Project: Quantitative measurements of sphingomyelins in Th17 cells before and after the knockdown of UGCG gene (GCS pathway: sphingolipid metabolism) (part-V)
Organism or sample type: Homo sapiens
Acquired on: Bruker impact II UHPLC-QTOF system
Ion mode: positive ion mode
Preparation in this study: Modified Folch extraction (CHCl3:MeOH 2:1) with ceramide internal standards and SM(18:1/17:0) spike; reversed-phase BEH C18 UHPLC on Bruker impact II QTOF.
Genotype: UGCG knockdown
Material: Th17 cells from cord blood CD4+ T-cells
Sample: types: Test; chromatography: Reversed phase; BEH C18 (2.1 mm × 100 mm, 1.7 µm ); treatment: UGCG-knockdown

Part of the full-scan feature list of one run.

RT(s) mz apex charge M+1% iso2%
758 431.239 7.8e2 - - -
759 413.305 6.8e2 - - -
759 500.376 7.0e2 - - -
760 331.247 7.0e2 - - -
762 432.278 1.2e3 - - -
762 451.219 8.3e2 - - -
762 776.573 7.7e2 - - -
764 283.174 9.1e2 - - -
764 480.333 7.6e2 - - -
764 491.308 7.4e2 - - -
764 288.025 7.0e2 - - -
764 382.344 7.4e2 - - -
765 616.459 7.1e2 - - -
766 268.958 7.0e2 - - -
766 226.104 8.8e2 - - -
767 375.345 1.1e3 - - -
767 458.318 7.8e2 - - -
767 308.050 7.5e2 - - -
769 848.512 7.2e2 - - -
769 434.383 7.1e2 - - -
770 565.853 6.9e2 - - -
770 357.346 7.1e2 - - -
771 269.964 8.7e2 - - -
771 266.283 7.1e2 - - -
772 328.205 7.3e2 - - -
772 337.042 7.1e2 - - -
772 289.038 7.0e2 - - -
774 284.330 9.4e2 - - -
774 577.332 8.0e2 - - -
775 498.899 7.6e2 - - -
775 736.572 8.8e2 - - -
778 289.060 8.0e2 - - -
779 716.434 6.9e2 - - -
780 319.282 1.3e3 - - -
780 216.017 7.4e2 - - -
780 357.299 7.2e2 - - -
780 342.371 7.0e2 - - -
780 483.406 1.1e3 - - -
780 382.345 7.2e2 - - -
781 1111.697 7.0e2 1 66 -
783 271.932 7.4e2 - - -
783 800.578 7.3e2 - - -
784 280.161 7.5e2 - - -
784 215.123 7.4e2 - - -
784 293.016 9.5e2 - - -
786 485.300 7.5e2 - - -
788 275.005 7.9e2 - - -
788 388.252 1.2e3 - - -
788 333.280 8.2e2 - - -
789 288.218 8.2e2 - - -
789 451.220 8.8e2 - - -
791 268.958 7.7e2 - - -
791 413.073 6.9e2 - - -
792 333.298 1.1e3 - - -
793 476.305 1.2e3 - - -
793 569.497 7.5e2 - - -
793 214.893 2.0e3 - - -
793 623.452 7.0e2 - - -
794 716.434 6.9e2 - - -
796 708.486 7.7e2 - - -
796 397.309 8.4e2 - - -
796 447.344 8.0e2 - - -
797 570.455 2.6e3 - - -
798 243.884 7.7e2 - - -
798 399.323 7.6e2 - - -
799 327.901 9.3e2 - - -
799 352.244 9.2e2 - - -
799 326.207 7.4e2 - - -
800 439.380 9.5e2 - - -
800 226.104 7.4e2 - - -
800 679.428 7.0e2 - - -
801 314.323 1.3e3 - - -
801 216.017 8.3e2 - - -
802 469.390 9.6e2 - - -
802 405.349 6.8e2 - - -
803 331.267 2.6e3 - - -
803 326.842 9.4e2 - - -
803 736.572 7.6e2 - - -
804 553.367 7.5e2 - - -
804 259.914 8.0e2 - - -
804 318.825 7.0e2 - - -
805 465.834 8.1e2 - - -
806 451.220 9.4e2 - - -
806 499.313 8.1e2 - - -
806 275.005 7.1e2 - - -
807 564.357 7.3e2 - - -
807 273.007 1.3e3 - - -
808 288.218 8.4e2 - - -
808 289.037 8.4e2 - - -
808 382.344 7.7e2 - - -
808 537.391 7.6e2 - - -
809 433.380 2.0e3 - - -
809 497.422 7.3e2 - - -
810 547.401 7.8e2 - - -
810 773.266 7.1e2 - - -
813 333.280 8.5e2 - - -
813 266.959 7.4e2 - - -
813 789.676 6.8e2 - - -
814 384.331 7.5e2 - - -
814 616.459 7.1e2 - - -
